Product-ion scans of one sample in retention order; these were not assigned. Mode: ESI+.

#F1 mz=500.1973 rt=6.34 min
84.9591:999
119.0875:357
159.0830:139
186.1106:162
213.1023:233
219.1030:131
227.1043:132
248.9670:336
256.0932:692
269.0821:225
287.0929:328
313.0740:883
330.1426:135
359.0785:485

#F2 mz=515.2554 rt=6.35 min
69.0684:63
107.0485:77
136.9274:59
164.0780:69
185.0324:97
229.0934:85
268.1385:67
287.1140:68
291.9065:76
310.0974:52
401.1434:61
414.1356:65
487.2657:140
515.2627:999

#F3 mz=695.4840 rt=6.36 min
147.0654:56
189.0742:64
425.2851:166
443.3005:168
461.3147:118
479.3188:44
495.4020:48
513.4119:59
623.4520:73
641.4589:474
659.4731:894
660.4800:62
677.4821:999
678.4769:97

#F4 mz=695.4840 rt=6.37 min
123.1156:115
165.0750:167
189.0750:236
219.2100:191
233.2275:152
261.2206:459
279.2316:172
297.2403:181
407.2787:280
425.2883:999
443.3005:643
623.4460:183
641.4611:277
659.4729:164

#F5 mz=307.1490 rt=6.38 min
175.0388:111
187.0386:48
271.1326:107
289.1437:999

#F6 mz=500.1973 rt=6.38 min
256.0952:212
377.0883:28
394.1273:10
418.1178:48
456.2137:274
457.2181:19
500.2038:999

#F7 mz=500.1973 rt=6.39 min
256.0938:999
257.0963:40
331.0829:36
359.0789:153
456.2134:408
500.2034:271

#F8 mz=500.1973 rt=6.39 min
84.9601:173
91.0533:97
143.0860:69
171.0798:58
185.1039:83
199.1129:67
202.9988:50
213.0987:112
248.9720:75
256.0951:999
313.0741:101
348.1539:58
359.0774:195
427.2216:85

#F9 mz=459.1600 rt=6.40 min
58.0649:83
185.1074:116
213.1024:767
227.1168:47
229.0595:83
241.0611:100
243.1126:563
259.0727:64
271.1077:999
369.1700:241
397.1654:248
413.1597:43
441.1553:85
459.1664:206

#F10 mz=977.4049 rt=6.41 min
215.1107:68
220.0350:140
256.0910:694
257.0987:140
456.2102:575
460.1658:59
473.1714:97
484.1664:78
500.2051:999
513.1432:55
519.2209:142
933.4429:59
934.8360:54
977.4157:208

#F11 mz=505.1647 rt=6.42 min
173.0706:96
183.0914:442
199.0868:77
211.0862:232
227.0803:54
233.0918:952
255.0750:63
256.0841:152
273.0860:109
383.1497:484
443.1706:569
487.1584:180
488.1678:999
505.1697:657

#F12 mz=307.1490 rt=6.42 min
175.0393:157
187.0385:43
271.1317:135
289.1432:999

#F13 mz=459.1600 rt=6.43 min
58.0648:70
183.0916:48
185.1076:114
213.1029:751
229.0612:100
241.0608:104
243.1135:561
259.0717:32
271.1085:999
369.1714:276
397.1666:260
431.1705:38
441.1562:66
459.1667:214

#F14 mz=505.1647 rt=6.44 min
173.0710:85
183.0918:478
197.0705:61
199.0868:87
211.0866:200
233.0924:907
256.0847:122
273.0872:96
383.1509:436
409.1289:70
443.1720:481
487.1611:164
488.1700:999
505.1722:634

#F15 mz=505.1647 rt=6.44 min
173.0709:206
183.0921:999
186.0786:34
197.0705:130
199.0866:349
211.0864:76
227.0814:84
233.0923:537
256.0847:280
273.0871:75
355.1555:44
383.1509:92
409.1292:53
488.1691:48

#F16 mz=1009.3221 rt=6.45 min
183.0914:44
211.0857:31
233.0920:107
383.1491:77
443.1705:317
487.1597:98
488.1681:256
505.1714:999
506.1735:33

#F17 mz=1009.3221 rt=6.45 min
173.0709:163
183.0915:919
197.0704:108
199.0864:217
211.0860:164
233.0920:999
256.0838:279
273.0849:92
355.1532:76
383.1491:287
409.1278:91
443.1701:110
488.1679:357
505.1701:90

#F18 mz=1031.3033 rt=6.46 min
255.0736:999
269.0533:61
278.0668:73
295.0681:211
325.0789:368
383.1448:40
405.1310:58
441.1287:35
465.1529:665
483.1615:308
509.1416:577
510.1423:45
527.1528:811
528.1533:50

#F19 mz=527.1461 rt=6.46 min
205.0966:20
254.0692:27
255.0734:339
278.0679:33
295.0684:75
325.0774:158
405.1331:19
465.1509:208
466.1604:33
483.1626:91
497.1482:29
509.1406:403
510.1478:18
527.1523:999

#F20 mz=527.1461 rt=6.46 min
195.0522:140
197.0692:66
208.0572:48
255.0720:999
265.0726:57
278.0647:133
295.0670:219
325.0811:207
355.1530:45
465.1505:310
483.1627:459
509.1428:188
509.2128:77
527.1447:54

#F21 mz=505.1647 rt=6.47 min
173.0703:65
183.0916:450
197.0703:57
199.0867:89
211.0861:219
233.0921:999
256.0839:89
273.0868:92
383.1501:522
409.1285:55
443.1712:504
487.1618:178
488.1693:954
505.1721:702

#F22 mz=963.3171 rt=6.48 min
213.1021:440
215.0804:31
229.0606:154
241.0618:44
243.1126:90
271.1075:493
369.1699:75
397.1644:288
431.1708:30
441.1526:96
459.1661:999
460.1662:54

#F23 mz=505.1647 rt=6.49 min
173.0708:190
183.0917:999
186.0782:45
197.0701:130
199.0862:353
211.0858:48
227.0807:83
233.0921:492
256.0842:268
273.0869:72
355.1544:49
383.1497:88
409.1302:61
488.1683:48

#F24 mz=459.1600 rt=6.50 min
58.0649:100
183.0910:47
185.1071:116
213.1027:783
229.0616:103
241.0609:108
243.1127:570
259.0708:48
271.1075:999
369.1702:207
397.1654:244
413.1585:37
441.1555:63
459.1658:203

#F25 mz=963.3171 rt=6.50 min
58.0649:32
213.1024:390
214.1030:34
229.0607:145
241.0594:69
243.1130:72
259.0712:33
271.1071:509
369.1700:100
397.1644:270
441.1559:83
459.1659:999
460.1669:52

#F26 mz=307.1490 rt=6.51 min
175.0394:102
187.0380:50
271.1322:114
289.1436:999

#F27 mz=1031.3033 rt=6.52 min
208.0540:55
255.0738:999
278.0670:62
295.0692:194
325.0780:553
383.1508:53
405.1278:55
459.1634:72
465.1508:516
483.1626:334
509.1418:394
510.1429:98
527.1523:721
528.1513:107

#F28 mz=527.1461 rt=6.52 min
255.0734:404
278.0635:59
279.0663:39
295.0683:93
325.0765:237
336.3517:35
377.1396:31
465.1537:316
466.1539:24
481.1364:29
483.1622:142
509.1428:364
510.1486:46
527.1533:999

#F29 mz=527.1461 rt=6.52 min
195.0517:63
255.0734:999
265.0675:83
269.0525:51
278.0684:99
295.0649:146
313.9868:65
325.0814:217
383.1493:61
395.1232:63
465.1498:222
483.1626:128
509.1427:172
527.1469:81

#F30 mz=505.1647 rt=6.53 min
173.0705:82
183.0915:411
211.0857:230
233.0919:999
256.0845:118
273.0870:105
383.1495:518
384.1544:73
409.1269:69
425.1615:60
443.1703:559
487.1604:186
488.1690:898
505.1714:707

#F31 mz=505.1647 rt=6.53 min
173.0707:210
183.0914:999
197.0701:129
199.0863:309
211.0860:72
227.0806:103
233.0917:503
256.0843:262
273.0865:83
314.1287:36
355.1524:49
369.1321:31
383.1500:127
409.1299:62

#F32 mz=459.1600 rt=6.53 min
58.0647:13
200.0926:5
213.1013:112
229.0609:65
241.0591:17
243.1146:16
259.0734:5
271.1071:119
397.1647:72
413.1616:6
431.1722:8
441.1544:81
442.1607:17
459.1664:999

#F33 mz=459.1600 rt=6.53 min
58.0647:86
183.0919:40
185.1077:130
213.1019:683
215.0811:38
229.0600:100
241.0608:88
243.1124:438
271.1071:999
369.1707:169
397.1648:202
413.1614:57
441.1553:84
459.1663:183

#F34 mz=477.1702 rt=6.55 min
197.0703:44
213.1025:199
397.1653:36
413.1603:41
441.1560:999
442.1628:257
459.1642:45

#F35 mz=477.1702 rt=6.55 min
172.0995:41
173.0706:45
183.0917:42
185.1073:31
197.0706:291
200.0943:132
213.1026:999
241.0598:65
369.1704:94
395.1508:53
397.1651:75
413.1604:193
423.1456:59
441.1552:251

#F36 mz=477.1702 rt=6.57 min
197.0708:46
213.1026:180
397.1653:37
413.1599:43
441.1561:999
442.1628:221
459.1646:46

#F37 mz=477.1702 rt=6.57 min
172.0988:40
173.0710:31
183.0905:36
197.0709:288
197.1071:43
200.0947:112
213.1025:999
241.0596:75
369.1698:86
395.1491:44
397.1660:83
413.1602:187
423.1442:56
441.1554:270

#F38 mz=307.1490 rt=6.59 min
175.0395:144
187.0407:37
189.0543:48
271.1327:136
289.1427:999

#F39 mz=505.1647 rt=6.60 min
156.0809:63
173.0709:170
183.0919:999
197.0648:112
199.0865:376
211.0854:135
233.0915:591
256.0870:203
273.0886:136
299.1382:79
355.1492:75
383.1488:124
384.1603:69
488.1691:141

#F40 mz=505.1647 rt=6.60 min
84.0211:80
156.0811:220
169.0749:159
171.0930:306
173.0706:388
181.0771:81
183.0913:999
197.0696:210
199.0864:445
210.0773:314
227.0789:138
312.1102:98
325.0831:83
355.1549:82

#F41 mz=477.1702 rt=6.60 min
197.0711:64
213.1022:223
397.1667:34
413.1595:74
441.1564:999
442.1629:249
459.1663:62
477.1736:41

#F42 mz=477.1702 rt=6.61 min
172.0988:89
173.0706:40
183.0922:35
197.0705:231
197.1052:51
199.1123:37
200.0953:192
213.1026:999
241.0599:88
369.1712:127
397.1641:86
413.1603:240
423.1449:78
441.1559:330

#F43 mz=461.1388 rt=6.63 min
183.0916:738
189.0650:107
199.0858:217
211.0858:432
227.0798:50
256.0843:225
273.0854:95
381.1327:54
399.1451:999
401.1222:136
425.1241:68
443.1349:83
444.1432:978
461.1445:91

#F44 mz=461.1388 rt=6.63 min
183.0916:999
189.0655:68
199.0866:454
211.0853:59
227.0807:66
256.0839:223
399.1448:33
401.1225:45

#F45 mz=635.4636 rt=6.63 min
129.0537:187
147.0626:49
237.2205:74
315.2549:39
347.2582:75
365.2682:999
366.2698:37
383.2787:130
563.4282:35
581.4396:594
582.4418:46
599.4514:118
617.4603:208
635.4707:90

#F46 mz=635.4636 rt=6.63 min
95.0864:48
129.0543:450
147.0639:123
181.1224:51
199.1675:97
219.2099:155
237.2214:126
243.2086:52
261.2208:51
279.2299:103
347.2563:128
365.2679:999
383.2787:332
617.4600:69

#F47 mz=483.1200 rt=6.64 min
211.0470:282
227.1049:44
278.0639:34
281.0548:100
295.0641:91
419.1277:26
421.1264:180
423.1024:77
437.1375:30
439.1350:86
442.3274:39
465.1146:235
466.1252:48
483.1272:999

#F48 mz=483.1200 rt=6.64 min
111.0548:99
186.2202:301
197.0456:101
209.0435:101
211.0473:999
278.0654:135
295.0691:108
354.0810:124
419.1279:129
421.1257:151
423.1031:235
439.1351:261
465.1180:119
483.1220:197

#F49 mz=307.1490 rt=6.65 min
175.0388:131
187.0397:43
271.1326:158
289.1438:999

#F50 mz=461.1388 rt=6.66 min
183.0917:739
189.0661:95
199.0854:232
211.0863:393
227.0801:110
256.0849:224
273.0856:73
381.1360:96
399.1449:821
401.1231:101
425.1247:75
443.1349:105
444.1421:999
461.1449:86

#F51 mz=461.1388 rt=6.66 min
171.0902:36
183.0917:999
189.0652:69
199.0863:460
211.0865:63
227.0806:76
256.0843:254
353.1392:34
399.1430:39
401.1236:64

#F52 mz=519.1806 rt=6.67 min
197.0699:53
197.1079:514
213.1033:77
225.1017:112
233.0948:59
287.1033:123
303.0960:81
397.1658:317
441.1562:58
457.1877:435
458.1828:54
501.1762:226
502.1827:221
519.1869:999

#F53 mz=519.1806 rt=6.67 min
197.0711:78
197.1076:999
200.0953:75
213.1025:277
225.1026:140
233.0925:166
241.0985:55
270.0993:88
287.1006:125
303.0972:71
369.1707:79
397.1643:171
398.1729:71
502.1875:55

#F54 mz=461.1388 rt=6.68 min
183.0916:999
189.0650:156
199.0858:287
211.0857:470
227.0808:126
256.0835:235
273.0867:74
381.1360:104
399.1449:986
401.1229:121
425.1231:86
443.1357:144
444.1414:926
461.1423:119

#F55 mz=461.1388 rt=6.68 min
183.0914:999
186.0793:34
189.0649:110
199.0867:558
211.0864:75
213.0669:32
227.0798:74
256.0840:279
273.0866:49
399.1416:31
401.1226:49
444.1406:49

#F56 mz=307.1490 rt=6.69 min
175.0391:121
187.0383:35
189.0533:41
271.1318:106
289.1430:999

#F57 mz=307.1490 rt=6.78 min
175.0390:119
187.0387:38
271.1328:199
289.1435:999

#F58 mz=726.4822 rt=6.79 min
294.2803:132
312.2893:999

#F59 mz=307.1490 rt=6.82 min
175.0390:150
187.0395:43
271.1329:163
289.1431:999

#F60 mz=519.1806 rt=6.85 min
197.1075:368
213.1014:58
225.1024:195
233.0922:157
241.0966:25
270.1000:60
287.1024:73
397.1658:373
398.1678:26
423.1443:31
457.1868:735
501.1761:163
502.1846:620
519.1879:999

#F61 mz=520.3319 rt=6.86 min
104.1069:144
184.0729:138
197.1075:327
198.1107:208
225.1012:139
226.1057:184
233.0917:130
234.0947:109
271.1035:80
398.1682:485
440.1793:84
458.1903:999
502.1785:231
503.1884:945

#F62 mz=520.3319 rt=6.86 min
104.1071:634
184.0734:807
197.1077:991
198.1107:999
213.1028:383
214.1055:321
225.1022:146
226.1059:150
233.0923:253
234.0954:190
270.0994:236
271.1029:281
398.1683:211
503.1876:221

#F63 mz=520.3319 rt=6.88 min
197.1074:239
198.1106:266
225.1021:119
226.1059:148
233.0916:88
234.0955:91
270.0981:60
271.1029:54
288.1059:51
398.1692:404
440.1794:50
458.1908:999
502.1798:252
503.1886:893

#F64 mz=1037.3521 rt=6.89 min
197.1075:999
213.1025:243
225.1023:352
233.0921:268
241.0964:99
270.0996:281
287.1023:74
369.1708:52
397.1661:488
423.1454:76
457.1866:406
501.1766:65
502.1852:573
519.1877:167

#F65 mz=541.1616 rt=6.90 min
197.1061:89
255.0738:999
256.0791:34
279.0865:64
292.0799:133
309.0841:321
325.0795:231
396.1317:34
419.1447:30
479.1682:282
497.1792:135
511.1743:32
523.1555:64
541.1684:164

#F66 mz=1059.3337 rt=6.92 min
255.0742:549
292.0810:55
309.0838:146
325.0798:221
479.1691:367
497.1791:82
523.1587:183
541.1699:999
542.1727:36

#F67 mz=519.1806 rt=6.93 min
173.0705:35
197.0710:62
197.1078:999
200.0941:41
213.1026:375
225.1024:156
233.0921:227
241.0967:75
270.1002:265
287.1030:90
369.1710:52
397.1660:143
457.1870:41
502.1844:95

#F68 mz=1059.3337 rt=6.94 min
255.0737:558
292.0829:64
309.0840:152
325.0791:186
419.1471:39
479.1683:378
497.1797:77
523.1586:181
541.1698:999
542.1721:39

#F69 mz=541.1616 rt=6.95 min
197.1064:89
225.0985:42
255.0735:999
265.0952:42
279.0863:75
292.0794:178
309.0839:331
325.0790:219
397.1601:47
419.1382:60
479.1668:313
497.1801:106
523.1604:75
541.1678:280

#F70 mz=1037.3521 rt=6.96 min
197.1069:999
213.1019:275
225.1025:277
233.0920:266
241.0973:67
270.0999:187
287.1015:62
397.1651:421
423.1440:90
439.1782:76
457.1868:307
501.1700:72
502.1838:483
519.1848:167

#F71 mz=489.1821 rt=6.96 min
173.0701:102
233.0912:999
257.1036:328
258.1071:43
401.1173:36
419.1379:32
471.1552:131
489.1883:228

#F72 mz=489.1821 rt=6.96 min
69.0686:55
130.0635:37
170.0598:138
173.0706:501
187.0642:86
188.0708:770
212.1102:55
213.1030:55
215.0764:53
229.1091:101
233.0917:999
257.1054:385
416.2217:57
471.1555:79

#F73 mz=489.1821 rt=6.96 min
70.0417:143
118.0672:53
146.0611:357
146.0869:52
167.0720:62
170.0599:256
171.0545:97
173.0705:999
184.1123:145
187.0641:134
188.0703:607
191.0834:98
199.0833:50
214.0829:51

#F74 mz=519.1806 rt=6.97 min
197.1077:343
213.1021:46
225.1024:215
233.0920:165
270.0996:82
273.0882:32
287.1028:57
397.1662:347
423.1442:36
457.1875:693
489.1871:34
501.1767:177
502.1848:616
519.1880:999

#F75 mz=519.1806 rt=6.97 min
173.0708:43
197.0708:65
197.1077:999
200.0940:40
213.1022:344
225.1023:172
233.0923:222
241.0971:86
270.0997:274
287.1028:90
369.1704:57
397.1659:137
457.1865:46
502.1838:86

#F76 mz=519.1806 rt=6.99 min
197.1069:352
213.1021:44
225.1024:233
233.0915:154
270.0996:79
273.0871:33
287.1030:74
397.1661:341
423.1450:39
457.1873:692
489.1890:30
501.1775:137
502.1848:610
519.1880:999

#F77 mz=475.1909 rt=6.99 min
56.0487:100
173.0708:151
197.1078:239
213.1033:77
225.1007:88
233.0919:568
243.1127:999
245.0938:57
314.1291:203
374.1476:109
413.1596:136
415.1741:180
457.1858:62
458.1595:97

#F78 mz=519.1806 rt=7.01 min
197.1075:386
213.1029:60
225.1027:218
233.0919:165
241.0973:35
270.0995:101
287.1011:75
397.1657:379
423.1435:38
439.1773:42
457.1875:728
501.1765:195
502.1845:618
519.1882:999

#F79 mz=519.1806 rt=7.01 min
197.0709:56
197.1077:999
200.0941:62
213.1028:375
225.1021:172
233.0922:217
241.0972:90
270.0999:263
287.1031:92
369.1701:46
397.1656:147
423.1444:35
457.1864:48
502.1845:110

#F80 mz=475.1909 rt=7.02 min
186.2225:78
197.1079:524
213.1015:205
225.1024:318
233.0917:231
241.0990:71
243.1128:723
270.0990:76
287.1031:96
314.1285:87
413.1605:999
415.1424:79
457.1490:123
458.1578:638

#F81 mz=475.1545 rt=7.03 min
197.1073:393
213.1026:102
225.1023:189
241.0960:52
243.1121:60
270.0993:68
287.1023:53
395.1503:30
413.1610:999
415.1391:47
439.1387:40
457.1504:114
458.1589:668
475.1606:245

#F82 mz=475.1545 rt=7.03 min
56.0494:32
156.0808:35
197.1078:999
213.1027:493
225.1021:121
241.0970:110
243.1123:47
270.0998:201
367.1540:38
413.1598:86
415.1390:59
458.1585:82

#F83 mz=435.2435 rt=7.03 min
155.0093:196
173.0204:71
245.2264:116
263.2373:363
337.2732:999
417.2397:81
435.2433:36

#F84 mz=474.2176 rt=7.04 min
189.0646:47
197.1070:329
213.1025:114
225.1022:206
270.1008:61
287.1039:48
395.1501:56
412.1477:165
413.1603:999
415.1384:46
439.1395:47
457.1505:153
458.1578:551
474.2238:631

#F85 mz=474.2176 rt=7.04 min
189.0647:43
197.1073:999
213.1024:583
225.1026:130
229.0952:70
241.0971:102
270.0995:228
287.1027:39
412.1480:56
413.1580:81
415.1385:74
439.1382:39
458.1584:76
474.2238:133

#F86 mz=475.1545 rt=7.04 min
197.1075:344
213.1022:95
225.1025:166
241.0969:43
270.0993:69
287.1024:41
395.1498:36
413.1613:999
415.1394:47
439.1394:33
457.1502:108
458.1589:634
475.1607:195

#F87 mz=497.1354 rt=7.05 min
104.1069:141
184.0737:84
211.0480:999
268.0457:64
281.0538:277
292.0833:272
309.0836:451
354.0874:66
435.1433:269
437.1197:241
453.1506:210
467.1432:60
482.1119:84
497.1424:305

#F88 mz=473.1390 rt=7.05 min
174.0541:65
199.0496:118
238.0963:150
241.0968:40
285.0867:77
383.1483:42
411.1447:999
412.1488:52
455.1349:117
455.1849:46
456.1400:132
473.1449:391

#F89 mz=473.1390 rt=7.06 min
174.0542:599
195.0907:462
199.0499:589
210.1020:303
211.0863:117
213.1023:244
238.0970:999
257.0919:273
285.0857:165
383.1490:169
411.1447:939
412.1505:297
455.1863:230
456.1412:237

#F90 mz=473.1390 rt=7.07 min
174.0544:44
199.0500:113
238.0969:169
285.0865:72
383.1487:36
411.1457:999
412.1494:49
455.1359:126
455.1856:49
456.1429:163
473.1458:361

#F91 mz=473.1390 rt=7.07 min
174.0545:489
195.0916:322
199.0501:369
210.1027:165
211.0860:132
213.1026:175
238.0981:999
257.0920:202
369.1352:102
383.1491:159
411.1451:741
412.1524:264
455.1857:225
456.1422:289

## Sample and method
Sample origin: Penicillium atrosanguineum
Instrument: 6545 Q-TOF LC/MS
Preparation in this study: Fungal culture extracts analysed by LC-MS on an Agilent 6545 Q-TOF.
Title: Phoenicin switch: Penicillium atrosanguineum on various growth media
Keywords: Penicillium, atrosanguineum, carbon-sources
